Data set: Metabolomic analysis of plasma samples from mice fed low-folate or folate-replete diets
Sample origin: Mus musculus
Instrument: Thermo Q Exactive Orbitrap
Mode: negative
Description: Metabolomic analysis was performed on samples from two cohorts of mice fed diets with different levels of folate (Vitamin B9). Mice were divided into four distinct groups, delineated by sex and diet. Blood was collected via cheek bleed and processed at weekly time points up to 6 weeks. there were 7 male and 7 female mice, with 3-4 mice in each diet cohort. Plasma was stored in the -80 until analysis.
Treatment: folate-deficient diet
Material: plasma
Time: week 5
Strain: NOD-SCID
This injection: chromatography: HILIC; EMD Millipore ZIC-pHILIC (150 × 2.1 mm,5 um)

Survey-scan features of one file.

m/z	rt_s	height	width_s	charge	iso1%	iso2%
138.876	515	2.5e5	12	-	-	-
177.041	515	2.5e5	17	-	-	-
239.116	515	2.1e5	14	-	-	-
226.013	515	1.6e5	12	-	-	-
193.014	515	1.2e5	13	-	-	-
301.105	515	1.2e5	10	-	-	-
219.046	515	1.1e5	12	-	-	-
247.041	515	7.3e4	12	-	-	-
154.870	515	7.0e4	9	-	-	-
891.621	515	6.9e4	8	-	-	-
275.936	515	6.6e4	6	-	-	-
329.154	515	5.4e4	7	-	-	-
203.093	515	4.3e4	7	-	-	-
330.920	516	4.7e5	9	1	26	47
258.921	516	4.2e5	9	-	-	-
136.878	516	2.4e5	12	-	-	-
276.932	516	2.1e5	10	-	-	-
174.829	516	2.0e5	14	-	-	-
336.899	516	1.9e5	8	1	30	-
268.902	516	1.4e5	16	-	-	-
311.913	516	1.3e5	9	-	-	-
257.925	516	1.2e5	7	-	-	-
280.096	516	8.5e4	13	-	-	-
140.873	516	8.3e4	13	-	-	-
259.921	516	7.8e4	9	-	-	-
285.046	516	6.9e4	10	-	-	-
270.899	516	6.0e4	13	-	-	-
180.827	516	5.3e4	9	-	-	-
146.083	516	4.0e4	9	-	-	-
312.909	517	5.2e5	9	1	27	47
842.307	517	5.1e5	12	1	39	11
209.935	517	2.7e5	9	-	-	-
311.126	517	1.9e5	10	-	-	-
262.094	517	1.8e5	9	-	-	-
329.923	517	1.0e5	10	-	-	-
211.932	517	9.5e4	9	-	-	-
338.053	517	9.4e4	27	-	-	-
648.147	517	7.1e4	10	-	-	-
290.007	517	6.7e4	16	-	-	-
335.903	517	6.4e4	7	-	-	-
294.994	517	6.2e4	8	-	-	-
869.574	517	4.2e4	8	-	-	-
288.910	518	4.3e5	15	-	-	-
198.955	518	2.6e5	10	-	-	-
420.647	518	2.3e5	12	2	41	-
362.957	518	1.8e5	7	1	36	89
287.912	518	1.6e5	13	-	-	-
990.911	518	1.2e5	10	-	-	-
986.692	518	1.1e5	20	-	-	-
269.015	518	8.4e4	8	-	-	-
150.887	518	7.8e4	23	-	-	-
212.929	518	6.8e4	8	-	-	-
868.696	518	5.6e4	14	-	-	-
290.907	518	5.5e4	6	-	-	-
360.012	519	5.1e5	14	-	-	-
275.054	519	1.8e5	17	-	-	-
995.243	519	7.8e4	10	-	-	-
437.989	519	5.9e4	12	-	-	-
238.022	519	4.3e4	6	-	-	-
438.986	520	2.5e5	13	1	23	-
508.058	520	1.7e5	12	-	-	-
794.551	520	1.7e5	21	-	-	-
233.925	520	1.7e5	15	-	-	-
549.057	520	1.6e5	8	-	-	-
986.579	520	1.5e5	15	-	-	-
990.799	520	1.2e5	15	-	-	-
172.073	520	1.2e5	12	-	-	-
234.922	520	1.2e5	14	-	-	-
990.690	520	1.1e5	8	-	-	-
364.891	520	1.0e5	13	-	-	-
396.985	520	9.9e4	13	-	-	-
994.907	520	9.2e4	9	-	-	-
464.982	520	8.9e4	6	-	-	-
292.892	520	7.3e4	10	-	-	-
387.005	520	6.6e4	6	-	-	-
377.086	520	5.1e4	13	-	-	-
878.527	520	3.9e4	8	-	-	-
71.014	522	2.2e5	7	-	-	-
509.053	522	2.1e5	10	-	-	-
320.093	522	1.4e5	10	-	-	-
816.537	522	1.2e5	21	-	-	-
406.903	522	1.2e5	7	-	-	-
840.538	522	1.0e5	21	-	-	-
223.009	522	8.8e4	9	-	-	-
995.130	522	6.8e4	8	-	-	-
353.091	522	6.6e4	19	-	-	-
447.033	522	6.5e4	7	-	-	-
166.045	522	6.2e4	28	-	-	-
277.051	522	5.2e4	10	-	-	-
449.031	522	4.8e4	9	-	-	-
737.540	522	4.4e4	8	-	-	-
218.807	522	4.1e4	8	-	-	-
792.538	523	4.6e5	19	1	50	-
470.084	523	3.6e5	12	-	-	-
506.060	523	2.6e5	13	-	-	-
96.922	523	1.7e5	16	-	-	-
822.568	523	1.6e5	20	-	-	-
310.903	523	8.7e4	12	-	-	-
990.579	523	8.6e4	10	-	-	-
991.244	523	7.6e4	9	-	-	-
110.899	523	6.2e4	19	-	-	-
171.078	523	4.4e4	8	-	-	-
507.057	524	4.8e5	13	-	-	-
128.892	524	4.5e5	10	1	13	100
189.089	524	2.6e5	8	-	-	-
132.887	524	2.1e5	13	-	-	-
987.023	524	1.3e5	6	-	-	-
265.020	524	1.3e5	14	-	-	-
346.892	524	1.0e5	6	-	-	-
994.795	524	9.8e4	12	-	-	-
236.078	524	9.6e4	10	-	-	-
323.001	524	8.8e4	8	-	-	-
868.572	524	8.6e4	51	-	-	-
420.975	524	4.5e4	7	-	-	-
991.024	525	1.9e5	8	-	-	-
146.867	525	1.7e5	14	-	-	-
144.870	525	1.5e5	16	-	-	-
796.549	525	1.1e5	16	-	-	-
206.104	525	9.1e4	10	-	-	-
215.070	525	7.5e4	32	-	-	-
405.080	525	7.5e4	9	-	-	-
817.539	525	7.3e4	19	-	-	-
148.864	525	7.0e4	12	-	-	-
285.062	525	4.6e4	6	-	-	-
253.218	526	1.2e5	18	-	-	-
215.013	526	1.1e5	20	-	-	-
986.465	526	1.0e5	12	3	177	-
108.902	526	8.7e4	14	-	-	-
185.082	526	8.7e4	22	-	-	-
823.568	526	8.2e4	15	-	-	-
370.988	526	7.7e4	8	-	-	-
165.072	526	7.3e4	8	-	-	-
402.087	526	6.8e4	9	-	-	-
659.131	526	6.0e4	7	-	-	-
395.099	526	5.5e4	12	-	-	-
366.887	526	5.4e4	12	-	-	-
117.020	527	5.3e5	14	-	-	-
160.062	527	5.2e5	9	1	9	-
105.019	527	3.4e5	14	-	-	-
285.115	527	2.5e5	9	-	-	-
116.036	527	2.5e5	12	-	-	-
275.000	527	2.3e5	17	-	-	-
157.051	527	2.1e5	14	-	-	-
171.067	527	1.4e5	22	-	-	-
342.132	527	1.4e5	10	-	-	-
102.020	527	1.2e5	20	-	-	-
235.041	527	1.2e5	13	-	-	-
145.051	527	9.9e4	20	-	-	-
211.974	527	8.6e4	10	-	-	-
304.017	527	7.9e4	25	-	-	-
269.213	527	7.7e4	7	-	-	-
183.103	527	5.7e4	61	-	-	-
217.019	529	3.8e5	10	-	-	-
71.014	529	3.5e5	7	-	-	-
403.083	529	3.1e5	10	-	-	-
174.829	529	2.2e5	8	-	-	-
233.044	529	2.1e5	10	-	-	-
88.004	529	2.0e5	12	-	-	-
187.098	529	1.6e5	8	-	-	-
217.115	529	1.4e5	10	-	-	-
795.556	529	1.2e5	13	-	-	-
427.061	529	1.0e5	27	-	-	-
236.115	529	9.4e4	8	-	-	-
111.020	529	8.3e4	10	-	-	-
152.884	529	7.9e4	21	-	-	-
202.073	529	7.6e4	12	-	-	-
213.972	529	6.9e4	8	-	-	-
166.051	529	6.6e4	10	-	-	-
144.067	529	6.3e4	22	-	-	-
91.029	529	6.0e4	15	-	-	-
297.244	529	5.8e4	36	-	-	-
142.051	530	1.9e5	13	-	-	-
173.082	530	1.6e5	6	-	-	-
137.025	530	1.4e5	13	-	-	-
216.945	530	1.3e5	9	-	-	-
378.074	530	1.1e5	12	-	-	-
384.973	530	9.1e4	17	-	-	-
227.003	530	7.7e4	8	-	-	-
82.954	530	7.1e4	7	-	-	-
158.083	530	6.0e4	15	-	-	-
192.024	530	5.6e4	10	-	-	-
142.999	531	5.3e5	10	-	-	-
134.895	531	4.6e5	16	-	-	-
99.009	531	3.7e5	14	-	-	-
260.981	531	3.1e5	9	-	-	-
173.829	531	2.9e5	6	-	-	-
111.009	531	2.3e5	20	-	-	-
468.154	531	2.0e5	8	-	-	-
80.917	531	1.7e5	12	-	-	-
226.013	531	1.5e5	6	-	-	-
164.836	531	1.3e5	8	-	-	-
214.998	531	1.2e5	21	-	-	-
129.039	531	1.2e5	12	-	-	-
112.999	531	9.1e4	18	-	-	-
185.013	531	7.5e4	5	-	-	-
127.015	531	6.8e4	14	-	-	-
229.001	531	6.8e4	16	-	-	-
110.025	531	6.4e4	38	-	-	-
146.046	531	4.8e4	18	-	-	-
426.067	531	4.8e4	27	-	-	-
164.036	531	3.9e4	18	-	-	-
258.983	532	2.9e5	10	-	-	-
75.009	532	2.8e5	37	-	-	-
217.039	532	2.8e5	40	-	-	-
160.842	532	2.7e5	13	-	-	-
74.025	532	2.3e5	10	-	-	-
136.892	532	1.5e5	14	-	-	-
159.067	532	1.3e5	21	-	-	-
170.046	532	7.1e4	15	-	-	-
295.229	532	5.9e4	12	-	-	-
380.074	532	5.8e4	15	-	-	-
78.959	532	5.7e4	5	-	-	-
162.839	533	2.3e5	15	-	-	-
888.122	533	1.9e5	7	-	-	-
305.104	533	1.7e5	7	-	-	-
284.268	533	1.3e5	12	-	-	-
143.072	533	1.1e5	14	-	-	-
350.032	533	1.0e5	13	-	-	-
72.009	533	8.6e4	9	-	-	-
342.113	533	8.0e4	15	-	-	-
205.072	533	6.0e4	6	-	-	-
367.292	533	5.7e4	27	-	-	-
143.108	534	4.4e5	119	1	10	-
80.965	534	3.4e5	130	-	-	-
199.805	534	2.9e5	23	-	-	-
136.052	534	1.0e5	15	-	-	-
282.253	534	9.6e4	36	-	-	-
888.021	534	8.0e4	18	-	-	-
74.991	534	6.1e4	9	-	-	-
176.010	534	5.8e4	16	-	-	-
366.920	534	5.2e4	13	-	-	-
184.062	534	5.2e4	15	-	-	-
155.071	534	4.8e4	21	-	-	-
197.808	535	4.9e5	22	-	-	-
162.071	535	3.3e5	13	-	-	-
212.021	535	2.3e5	21	-	-	-
322.084	535	1.9e5	16	-	-	-
110.073	535	1.5e5	9	-	-	-
370.114	535	1.4e5	28	-	-	-
161.010	535	1.1e5	18	-	-	-
367.087	535	1.0e5	10	-	-	-
248.973	535	8.0e4	17	-	-	-
481.101	535	7.7e4	7	-	-	-
633.179	535	7.5e4	28	-	-	-
166.039	535	7.2e4	12	-	-	-
91.778	535	6.1e4	28	-	-	-
427.127	535	5.2e4	10	-	-	-
79.957	535	4.0e4	7	-	-	-
77.970	535	3.5e4	9	-	-	-
195.811	537	4.1e5	13	-	-	-
177.041	537	3.6e5	13	-	-	-
298.115	537	3.1e5	13	1	17	-
328.118	537	2.3e5	12	-	-	-
334.127	537	2.0e5	15	-	-	-
137.036	537	1.9e5	17	-	-	-
162.077	537	1.4e5	15	-	-	-
436.160	537	1.1e5	9	-	-	-
303.234	537	9.1e4	39	-	-	-
145.063	537	4.4e4	5	-	-	-
378.086	537	3.9e4	6	-	-	-
125.899	538	2.6e5	8	-	-	-
316.116	538	2.2e5	13	-	-	-
226.049	538	2.1e5	10	-	-	-
155.060	538	2.1e5	13	-	-	-
411.166	538	1.4e5	9	-	-	-
554.214	538	1.3e5	5	-	-	-
112.052	538	1.1e5	17	-	-	-
341.151	538	9.1e4	9	-	-	-
152.996	538	9.0e4	10	-	-	-
223.029	538	8.5e4	31	-	-	-
227.202	538	8.5e4	214	-	-	-
302.102	538	7.4e4	7	-	-	-
249.150	538	6.9e4	56	-	-	-
118.041	538	6.9e4	22	-	-	-
221.033	538	6.5e4	23	-	-	-
169.124	538	5.3e4	77	-	-	-
154.113	538	5.0e4	9	-	-	-
152.044	538	4.6e4	16	-	-	-
387.166	539	3.8e5	8	-	-	-
188.021	539	2.8e5	12	-	-	-
283.114	539	1.3e5	10	-	-	-
343.138	539	1.1e5	7	-	-	-
103.999	539	9.1e4	83	-	-	-
205.036	539	7.9e4	7	-	-	-
680.249	539	7.4e4	5	-	-	-
118.080	539	6.9e4	14	-	-	-
224.066	539	6.3e4	15	-	-	-
763.566	539	6.3e4	36	-	-	-
134.048	539	6.3e4	27	-	-	-
178.816	539	5.3e4	10	-	-	-
806.928	539	5.0e4	8	-	-	-
439.150	540	4.0e5	14	1	21	-
843.565	540	9.6e4	65	-	-	-
887.920	540	8.9e4	10	-	-	-
191.068	540	8.9e4	15	-	-	-
299.026	540	8.8e4	9	-	-	-
571.151	540	8.0e4	9	-	-	-
397.117	540	6.2e4	10	-	-	-
144.046	540	5.9e4	65	-	-	-
159.030	540	4.9e4	15	-	-	-
92.048	541	4.2e5	10	-	-	-
632.176	541	1.1e5	113	-	-	-
288.121	541	9.2e4	7	-	-	-
397.081	541	9.2e4	20	-	-	-
120.070	541	7.9e4	28	-	-	-
563.166	541	6.6e4	7	-	-	-
384.119	541	5.0e4	13	-	-	-
794.555	541	4.7e4	16	-	-	-
417.071	541	4.6e4	6	-	-	-
190.018	542	9.3e4	10	-	-	-
195.042	542	8.4e4	10	-	-	-
212.066	542	6.0e4	13	-	-	-
128.072	542	4.2e4	16	-	-	-
352.094	544	4.4e5	12	-	-	-
385.117	544	1.7e5	28	-	-	-
276.997	544	7.3e4	18	-	-	-
214.019	544	6.8e4	16	-	-	-
245.115	544	6.6e4	21	-	-	-
367.074	544	5.9e4	8	-	-	-
533.154	544	5.2e4	12	-	-	-
196.073	544	4.5e4	14	-	-	-
211.098	544	3.9e4	12	-	-	-
316.152	544	3.9e4	6	-	-	-
446.086	545	1.8e5	30	-	-	-
842.563	545	1.6e5	116	-	-	-
218.811	545	1.2e5	15	-	-	-
268.104	545	7.3e4	8	-	-	-
425.065	546	2.4e5	14	-	-	-
83.014	546	2.1e5	20	-	-	-
167.058	546	1.0e5	23	-	-	-
187.062	546	7.5e4	106	-	-	-
424.069	546	6.6e4	15	-	-	-
96.985	546	6.1e4	63	-	-	-
96.009	546	4.9e4	69	-	-	-
651.144	546	3.6e4	13	-	-	-
153.017	547	1.3e5	14	-	-	-
168.082	547	9.5e4	219	-	-	-
216.810	547	8.8e4	20	-	-	-
221.013	547	7.9e4	14	-	-	-
144.039	547	7.8e4	22	-	-	-
125.018	547	6.3e4	8	-	-	-
220.813	547	4.6e4	10	-	-	-
176.045	548	2.1e5	18	-	-	-
215.047	548	2.0e5	17	-	-	-
239.023	548	1.3e5	18	-	-	-
215.050	548	1.2e5	8	-	-	-
255.823	548	1.1e5	15	-	-	-
427.073	548	1.0e5	24	-	-	-
219.809	548	6.6e4	16	-	-	-
215.812	548	6.1e4	28	-	-	-
100.041	548	5.2e4	14	-	-	-
235.041	548	4.6e4	12	-	-	-
214.073	548	4.3e4	10	-	-	-
462.097	548	4.3e4	9	-	-	-
83.014	549	2.1e5	8	-	-	-
72.993	549	1.8e5	16	-	-	-
257.820	549	1.6e5	8	-	-	-
167.837	549	1.2e5	7	-	-	-
97.030	549	1.2e5	21	-	-	-
269.088	549	9.0e4	12	-	-	-
633.136	549	7.4e4	15	-	-	-
303.922	549	7.4e4	13	-	-	-
185.056	549	6.5e4	16	-	-	-
936.623	549	6.4e4	10	-	-	-
284.032	549	6.4e4	17	-	-	-
116.973	549	6.0e4	20	-	-	-
339.899	549	5.8e4	7	-	-	-
95.014	550	5.0e5	20	-	-	-
149.046	550	2.0e5	17	-	-	-
205.053	550	1.4e5	40	-	-	-
220.808	550	1.4e5	14	-	-	-
324.119	550	7.1e4	8	-	-	-
214.811	550	6.5e4	10	-	-	-
187.042	550	6.1e4	7	-	-	-
250.146	550	5.9e4	46	-	-	-
470.083	550	5.7e4	15	-	-	-
275.054	550	5.6e4	13	-	-	-
171.832	550	5.2e4	9	-	-	-
259.816	550	5.1e4	8	-	-	-
141.020	550	4.8e4	10	-	-	-
490.978	550	4.7e4	8	-	-	-
127.021	550	4.6e4	21	-	-	-
239.060	550	4.4e4	18	-	-	-
300.113	550	4.2e4	14	-	-	-
873.609	550	4.2e4	7	-	-	-
285.027	550	4.0e4	14	-	-	-
125.061	550	4.0e4	8	-	-	-
73.030	552	2.0e5	30	-	-	-
463.094	552	1.4e5	15	-	-	-
118.981	552	1.3e5	20	-	-	-
141.017	552	1.2e5	12	-	-	-
176.826	552	1.1e5	9	-	-	-
278.982	552	1.0e5	15	-	-	-
390.145	552	7.4e4	17	-	-	-
401.076	552	6.6e4	23	-	-	-
335.063	552	6.1e4	8	-	-	-
91.029	552	4.9e4	9	-	-	-
964.654	552	4.8e4	6	-	-	-
199.098	552	4.2e4	9	-	-	-
314.100	553	2.9e5	12	-	-	-
